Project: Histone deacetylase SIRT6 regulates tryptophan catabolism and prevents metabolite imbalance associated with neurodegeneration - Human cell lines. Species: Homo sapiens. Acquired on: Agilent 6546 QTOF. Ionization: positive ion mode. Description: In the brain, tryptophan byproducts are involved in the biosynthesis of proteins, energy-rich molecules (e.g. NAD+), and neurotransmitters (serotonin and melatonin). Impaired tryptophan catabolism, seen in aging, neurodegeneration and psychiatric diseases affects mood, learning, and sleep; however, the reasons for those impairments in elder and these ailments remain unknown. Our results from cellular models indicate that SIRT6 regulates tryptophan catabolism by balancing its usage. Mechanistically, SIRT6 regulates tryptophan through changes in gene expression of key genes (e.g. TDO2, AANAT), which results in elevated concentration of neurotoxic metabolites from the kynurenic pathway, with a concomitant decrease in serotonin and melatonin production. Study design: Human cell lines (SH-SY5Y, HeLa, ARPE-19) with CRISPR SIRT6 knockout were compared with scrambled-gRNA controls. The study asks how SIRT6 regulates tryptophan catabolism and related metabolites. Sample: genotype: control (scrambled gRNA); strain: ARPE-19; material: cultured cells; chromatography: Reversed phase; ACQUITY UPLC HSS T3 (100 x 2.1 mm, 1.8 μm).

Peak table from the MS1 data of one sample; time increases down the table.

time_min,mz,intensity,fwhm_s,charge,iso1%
11.72,293.115,2.7e4,5,-,-
11.72,588.980,2.1e4,109,-,-
11.74,351.214,1.1e5,6,1,20
11.74,172.170,8.3e4,5,-,-
11.74,613.999,1.8e4,142,-,-
11.74,310.113,1.7e4,221,-,-
11.74,826.731,1.6e4,123,-,-
11.76,214.090,1.2e5,6,1,13
11.76,455.384,2.9e4,5,-,-
11.76,659.239,1.8e4,162,-,-
11.76,772.044,1.6e4,103,-,-
11.78,800.950,4.8e4,85,-,-
11.78,705.025,1.4e4,104,-,-
11.80,270.315,7.9e4,6,-,-
11.80,930.483,4.0e4,188,-,-
11.80,225.148,2.0e4,5,-,-
11.83,337.235,2.8e4,6,-,-
11.83,891.466,1.6e4,139,-,-
11.85,658.237,6.2e4,169,-,-
11.85,801.944,5.1e4,108,-,-
11.85,201.185,2.5e4,10,-,-
11.85,299.183,2.1e4,5,-,-
11.85,389.136,1.9e4,5,-,-
11.85,535.298,1.8e4,113,3,89
11.87,882.967,2.7e4,165,-,-
11.87,994.518,1.7e4,160,1,64
11.89,709.402,2.9e4,147,-,-
11.91,589.315,2.0e4,103,3,74
11.93,941.976,3.3e4,217,-,-
11.93,822.944,1.8e4,164,-,-
11.93,801.973,1.7e4,49,2,81
11.95,811.952,7.0e4,148,-,-
11.95,229.120,3.2e4,5,-,-
11.95,893.983,2.2e4,153,-,-
11.95,920.997,2.1e4,168,-,-
11.95,252.196,2.0e4,5,-,-
11.95,918.686,1.9e4,173,-,-
11.97,304.175,1.1e5,5,-,-
11.97,332.206,8.0e4,5,-,-
11.97,113.060,3.7e4,5,-,-
11.97,613.330,2.9e4,155,-,-
11.97,883.469,2.6e4,158,2,61
11.97,454.155,2.3e4,155,-,-
11.97,891.971,2.1e4,148,2,83
11.99,802.444,3.9e4,133,2,57
11.99,810.945,1.9e4,149,-,-
11.99,265.105,1.8e4,14,-,-
11.99,704.691,1.8e4,154,-,-
12.01,262.144,7.2e4,5,-,-
12.01,933.508,2.2e4,165,-,-
12.01,710.413,1.6e4,157,-,-
12.03,251.162,4.6e4,5,-,-
12.03,137.133,3.4e4,6,-,-
12.03,211.169,2.0e4,6,-,-
12.03,81.070,1.8e4,5,-,-
12.03,823.445,1.5e4,167,-,-
12.03,700.903,1.4e4,173,-,-
12.06,295.188,4.8e4,5,-,-
12.06,274.092,1.4e4,169,-,-
12.08,309.204,5.9e4,5,-,-
12.08,920.495,4.4e4,170,1,25
12.08,812.955,3.2e4,145,-,-
12.08,775.449,1.8e4,170,-,-
12.08,911.488,1.5e4,150,-,-
12.10,371.326,2.8e4,5,-,-
12.12,372.310,6.2e4,5,-,-
12.12,892.979,4.8e4,152,-,-
12.12,534.963,2.3e4,105,-,-
12.14,708.399,7.2e4,155,-,-
12.16,292.102,4.7e4,164,-,-
12.16,446.311,4.5e4,5,-,-
12.16,449.148,3.3e4,10,1,26
12.16,890.655,3.0e4,164,1,59
12.16,466.175,1.5e4,11,-,-
12.18,186.185,4.9e4,5,-,-
12.18,302.305,4.1e4,6,-,-
12.20,890.964,1.7e4,148,-,-
12.22,812.454,5.4e4,155,-,-
12.22,242.284,2.2e4,11,-,-
12.22,934.009,2.1e4,168,-,-
12.22,367.142,2.1e4,172,-,-
12.24,223.096,7.8e4,5,-,-
12.24,245.078,7.6e4,5,-,-
12.24,177.055,4.7e4,5,-,-
12.24,89.008,4.2e4,127,-,-
12.24,910.486,2.3e4,145,-,-
12.24,229.120,2.3e4,5,-,-
12.24,541.638,1.9e4,124,-,-
12.24,252.195,1.6e4,5,-,-
12.26,380.255,3.0e4,5,-,-
12.26,204.087,2.0e4,163,-,-
12.26,219.138,1.7e4,5,-,-
12.29,256.300,2.8e4,8,-,-
12.29,327.008,1.7e4,5,-,-
12.31,708.900,5.8e4,150,-,-
12.31,311.185,4.2e4,4,-,-
12.31,333.167,3.9e4,5,-,-
12.31,329.005,1.4e4,5,-,-
12.33,221.153,3.5e4,6,-,-
12.35,209.153,2.4e4,5,-,-
12.37,788.462,8.4e4,173,-,-
12.37,228.196,8.4e4,6,1,18
12.37,210.185,1.5e4,6,-,-
12.39,468.308,6.0e4,5,-,-
12.39,700.401,2.0e4,162,-,-
12.39,801.973,1.6e4,25,-,-
12.43,789.466,7.6e4,6,-,-
12.43,515.320,6.6e4,5,-,-
12.43,497.333,6.4e4,5,-,-
12.43,277.177,1.8e4,8,-,-
12.45,773.944,7.7e4,164,1,50
12.45,910.987,2.1e4,164,-,-
12.47,595.656,1.8e4,143,-,-
12.49,541.973,1.8e4,113,-,-
12.51,329.230,5.4e4,8,1,29
12.51,216.138,4.1e4,4,-,-
12.51,307.248,1.8e4,6,-,-
12.54,595.990,1.7e4,124,-,-
12.54,238.216,1.5e4,8,-,-
12.56,437.193,1.1e5,5,-,-
12.56,432.237,7.0e4,5,-,-
12.56,774.446,6.6e4,165,-,-
12.56,453.167,5.4e4,5,-,-
12.56,415.211,2.7e4,5,-,-
12.56,113.017,1.4e4,118,-,-
12.58,366.139,1.2e5,174,-,-
12.58,91.008,5.8e4,138,-,-
12.60,213.148,7.9e4,6,-,-
12.62,195.138,5.3e4,5,-,-
12.64,323.146,1.3e5,11,1,20
12.64,336.141,6.7e4,4,-,-
12.64,318.191,4.6e4,6,1,22
12.64,69.994,4.4e4,129,-,-
12.64,359.217,4.2e4,5,-,-
12.64,346.222,3.0e4,11,1,24
12.64,639.223,2.6e4,160,-,-
12.64,328.357,1.9e4,8,-,-
12.64,251.220,1.9e4,8,-,-
12.66,300.290,8.2e4,6,1,19
12.66,92.504,4.9e4,134,-,-
12.68,310.235,1.2e5,6,1,21
12.68,242.284,6.4e4,8,1,19
12.68,92.006,3.4e4,123,-,-
12.68,427.313,2.9e4,5,-,-
12.68,172.170,1.5e4,5,-,-
12.70,295.190,4.8e4,6,-,-
12.70,947.452,1.8e4,113,2,88
12.72,787.960,9.8e4,179,1,53
12.72,250.216,8.9e4,10,-,-
12.72,112.018,8.4e4,130,-,-
12.72,291.243,7.5e4,10,1,20
12.72,244.227,6.4e4,5,-,-
12.72,249.182,4.8e4,5,-,-
12.72,121.101,4.4e4,5,-,-
12.72,83.086,4.4e4,9,-,-
12.72,151.148,4.3e4,10,-,-
12.72,125.096,3.9e4,9,-,-
12.72,149.133,3.9e4,9,-,-
12.72,109.101,3.6e4,10,-,-
12.72,95.086,3.0e4,9,-,-
12.72,272.258,2.5e4,11,-,-
12.72,107.086,2.1e4,9,-,-
12.72,816.422,1.8e4,91,-,-
12.72,93.503,1.6e4,125,-,-
12.72,174.957,1.5e4,145,-,-
12.72,210.203,1.5e4,9,-,-
12.74,297.110,7.8e4,5,-,-
12.74,280.248,6.2e4,5,-,-
12.74,91.039,4.3e4,5,-,-
12.74,159.138,4.3e4,5,-,-
12.74,893.481,4.2e4,154,-,-
12.74,299.106,3.3e4,5,-,-
12.74,213.148,3.3e4,5,-,-
12.74,263.222,2.8e4,5,-,-
12.74,225.148,2.8e4,5,-,-
12.74,57.070,2.4e4,6,-,-
12.74,124.964,1.6e4,132,-,-
12.77,241.177,1.1e5,5,-,-
12.77,200.201,8.3e4,5,-,-
12.77,329.229,8.3e4,5,-,-
12.77,308.280,4.2e4,5,-,-
12.77,324.274,4.0e4,5,-,-
12.77,219.196,3.7e4,5,-,-
12.77,352.306,2.1e4,5,-,-
12.77,70.991,2.1e4,124,-,-
12.77,494.323,2.1e4,5,-,-
12.77,801.974,1.7e4,56,-,-
12.79,111.522,2.1e4,134,-,-
12.81,925.004,2.9e4,158,1,34
12.81,815.920,1.8e4,122,-,-
12.81,801.904,1.5e4,110,-,-
12.83,257.115,1.8e4,13,-,-
12.83,223.988,1.5e4,211,-,-
12.85,402.357,6.3e4,6,1,26
12.85,183.080,2.7e4,5,-,-
12.85,235.133,1.8e4,13,-,-
12.85,809.939,1.5e4,162,-,-
12.87,328.357,3.7e4,8,1,26
12.91,118.094,3.1e4,123,-,-
12.93,337.235,1.1e5,5,1,21
12.93,360.310,6.7e4,5,1,28
12.93,198.185,4.9e4,6,-,-
12.93,197.154,4.6e4,6,-,-
12.93,332.279,4.4e4,5,1,18
12.93,925.506,2.3e4,139,-,-
12.93,90.055,2.2e4,490,-,-
12.93,810.440,1.4e4,178,-,-
12.95,326.341,1.6e4,8,-,-
12.97,186.981,6.4e4,148,-,-
12.97,316.284,1.4e4,9,-,-
13.00,381.261,1.8e4,10,-,-
13.00,293.209,1.5e4,14,-,-
13.00,286.310,1.4e4,8,-,-
13.02,227.164,7.3e4,5,-,-
13.02,360.217,3.2e4,6,-,-
13.02,214.216,2.2e4,9,-,-
13.04,337.141,2.4e4,8,-,-
13.04,166.098,1.6e4,8,-,-
13.06,270.315,5.7e4,11,1,21
13.06,816.921,1.7e4,110,2,62
13.08,249.182,1.2e5,6,-,-
13.08,272.258,8.0e4,6,-,-
13.08,227.200,5.5e4,6,-,-
13.08,244.227,2.1e4,6,-,-
13.12,924.502,3.0e4,157,-,-
13.14,337.235,1.3e5,5,1,19
13.14,332.279,3.1e4,5,-,-
13.14,360.311,2.7e4,5,-,-
13.14,315.253,2.3e4,4,-,-
13.16,195.101,1.6e4,5,-,-
13.20,170.096,1.1e5,5,1,19
13.22,337.104,2.1e4,5,-,-
13.22,387.271,1.9e4,10,-,-
13.22,328.357,1.7e4,8,-,-
13.25,326.378,9.3e4,6,1,30
13.33,167.070,5.0e4,6,-,-
13.33,143.959,2.4e4,145,-,-
13.33,399.358,2.4e4,5,-,-
13.33,421.339,1.9e4,5,-,-
13.35,209.154,4.1e4,6,-,-
13.35,282.206,1.9e4,5,-,-
13.39,236.030,1.8e4,5,-,-
13.43,299.183,1.3e5,6,1,19
13.43,294.227,6.3e4,6,1,17
13.43,322.258,4.1e4,6,-,-
13.43,277.201,2.0e4,5,-,-
13.52,414.237,6.3e4,5,-,-
13.52,437.312,6.2e4,4,-,-
13.54,65.013,3.4e4,491,-,-
13.54,430.389,3.0e4,6,-,-
13.56,200.201,1.4e5,6,1,14
13.56,387.271,2.1e4,6,-,-
13.58,377.135,4.7e4,5,-,-
13.58,400.211,4.5e4,6,-,-
13.58,343.245,1.6e4,6,-,-
13.58,299.219,1.5e4,6,-,-
13.60,279.159,6.2e4,5,-,-
13.60,338.341,1.6e4,40,-,-
13.62,887.562,1.8e4,163,-,-
13.66,262.180,8.7e4,5,-,-
13.66,197.154,7.2e4,5,-,-
13.71,200.201,6.3e4,6,-,-
13.73,283.088,4.9e4,6,1,15
13.75,261.106,6.0e4,6,1,17
13.75,904.589,1.8e4,138,-,-
13.77,298.347,7.7e4,16,1,22
13.79,279.102,1.1e5,5,-,-
13.79,496.339,7.4e4,6,1,28
13.79,325.143,4.5e4,4,-,-
13.79,518.321,2.9e4,6,-,-
13.79,627.533,1.6e4,172,-,-
13.81,372.135,2.5e4,4,-,-
13.83,223.169,1.6e4,5,-,-
13.91,312.229,1.3e5,6,-,-
13.91,289.154,1.0e5,6,1,16
13.91,267.172,9.8e4,6,1,15
13.91,291.253,1.9e4,15,-,-
13.93,336.310,9.8e4,13,1,21
13.93,357.261,6.4e4,15,1,21
13.93,325.143,6.1e4,5,-,-
13.93,308.279,5.4e4,10,1,19
13.93,370.201,5.3e4,5,1,24
13.93,269.209,4.3e4,14,-,-
13.93,352.305,2.1e4,15,-,-
13.98,228.232,2.7e4,5,-,-
14.00,791.561,7.9e4,197,1,28
14.00,141.072,2.8e4,118,-,-
14.00,342.300,2.0e4,8,-,-
14.02,327.156,2.6e4,5,-,-
14.02,350.232,1.9e4,5,-,-
14.02,223.169,1.5e4,4,-,-
14.02,686.541,1.4e4,18,-,-
14.04,374.253,2.8e4,8,-,-
14.04,351.177,2.6e4,6,-,-
14.04,289.194,2.0e4,5,-,-
14.04,339.287,1.6e4,29,-,-
14.06,266.211,1.4e5,15,1,21
14.06,221.153,2.7e4,15,-,-
14.06,238.180,2.0e4,15,-,-
14.06,140.076,2.0e4,134,-,-
14.10,257.147,4.5e4,89,-,-
14.10,195.174,4.2e4,5,-,-
14.10,546.487,2.2e4,31,-,-
14.10,211.169,1.5e4,5,-,-
14.12,235.169,1.0e5,5,-,-
14.12,642.514,1.7e4,13,1,42
14.14,249.184,5.1e4,5,-,-
14.14,204.138,2.0e4,5,-,-
14.16,336.310,5.4e4,8,-,-
14.16,308.279,2.3e4,8,-,-
14.19,338.266,4.0e4,6,-,-
14.19,316.284,2.5e4,6,-,-
14.19,853.471,2.2e4,8,1,49
14.19,848.514,2.1e4,8,1,56
14.19,455.344,1.9e4,5,-,-
14.21,209.153,2.1e4,6,-,-
14.23,804.478,4.1e4,71,1,53
14.23,809.443,2.6e4,8,1,61
14.23,322.271,2.1e4,18,-,-
14.27,322.237,1.2e5,5,-,-
14.27,760.462,3.7e4,6,1,45
14.27,484.384,1.5e4,8,-,-
14.29,156.042,8.3e4,109,-,-
14.29,765.417,3.0e4,6,1,47
14.29,598.488,2.2e4,13,1,41
14.29,605.549,1.5e4,189,-,-
14.29,603.443,1.5e4,13,1,54
14.31,445.312,2.6e4,15,1,31
14.31,440.357,1.9e4,11,-,-
14.31,576.410,1.6e4,5,-,-
14.33,716.435,3.3e4,6,1,48
14.33,721.391,2.8e4,8,1,47
14.35,59.060,4.9e4,187,-,-
14.35,401.287,4.3e4,13,-,-
14.35,365.135,3.5e4,10,-,-
14.35,532.385,2.1e4,6,-,-
14.35,396.331,1.8e4,10,-,-
14.37,357.261,5.1e4,9,1,23
14.37,444.308,3.3e4,6,-,-
14.37,421.232,2.9e4,6,-,-
14.37,672.410,2.6e4,6,1,51
14.37,399.250,2.2e4,6,-,-
14.37,677.365,2.2e4,9,1,51
14.39,269.208,1.4e5,6,1,18
14.39,292.284,4.1e4,6,-,-
14.39,554.462,2.7e4,13,1,32
14.39,247.226,1.8e4,6,-,-
14.39,264.253,1.5e4,6,-,-
14.42,277.179,9.0e4,5,-,-
14.42,449.287,3.1e4,6,-,-
14.42,262.143,3.0e4,5,-,-
14.42,388.211,2.0e4,9,1,33
14.42,633.338,2.0e4,8,-,-
14.42,559.417,1.9e4,13,-,-
14.42,628.383,1.8e4,8,-,-
14.44,384.311,4.2e4,6,1,28
14.44,405.261,3.4e4,5,-,-
14.44,428.340,1.6e4,15,-,-
14.46,361.235,5.3e4,6,1,24
14.46,317.208,3.1e4,6,1,27
14.46,176.139,2.5e4,55,-,-
14.46,589.313,1.7e4,10,-,-
14.50,515.391,2.8e4,11,1,39
14.50,358.201,2.7e4,5,-,-
14.50,335.125,1.7e4,5,-,-
14.52,335.219,1.6e4,30,-,-
14.54,732.480,1.7e4,179,-,-
14.54,367.208,1.5e4,21,-,-
14.56,213.148,6.3e4,5,-,-
14.56,471.365,4.1e4,10,1,30
14.56,297.146,3.5e4,5,-,-
14.56,177.135,2.3e4,51,-,-
14.56,390.284,1.4e4,16,-,-
14.58,427.339,3.7e4,10,-,-
14.58,666.602,1.9e4,29,1,45
14.58,450.415,1.7e4,11,-,-
14.58,802.513,1.5e4,83,1,55
14.60,383.313,2.6e4,11,-,-
14.60,406.388,1.8e4,11,-,-
14.62,411.093,7.0e4,5,-,-
14.62,389.111,2.5e4,4,-,-
14.64,383.203,9.3e4,5,-,-
14.64,406.279,5.6e4,5,-,-
14.67,283.224,3.1e4,16,1,19
14.69,784.510,3.7e4,162,1,49
14.69,835.525,1.6e4,88,-,-
14.69,330.073,1.6e4,76,-,-
14.69,829.481,1.5e4,179,-,-
14.71,758.568,1.1e5,5,1,49
14.71,813.683,9.8e4,5,1,52
14.71,812.540,9.3e4,88,1,46
14.71,732.552,8.3e4,5,1,53
14.71,782.495,5.8e4,169,1,48
14.71,716.521,4.6e4,79,1,44
14.71,314.305,4.4e4,6,-,-
14.71,291.229,4.2e4,6,-,-
14.71,909.545,4.1e4,117,1,55
14.71,720.552,4.0e4,70,1,47
14.71,103.956,3.8e4,185,-,-
14.71,816.646,3.7e4,5,1,56
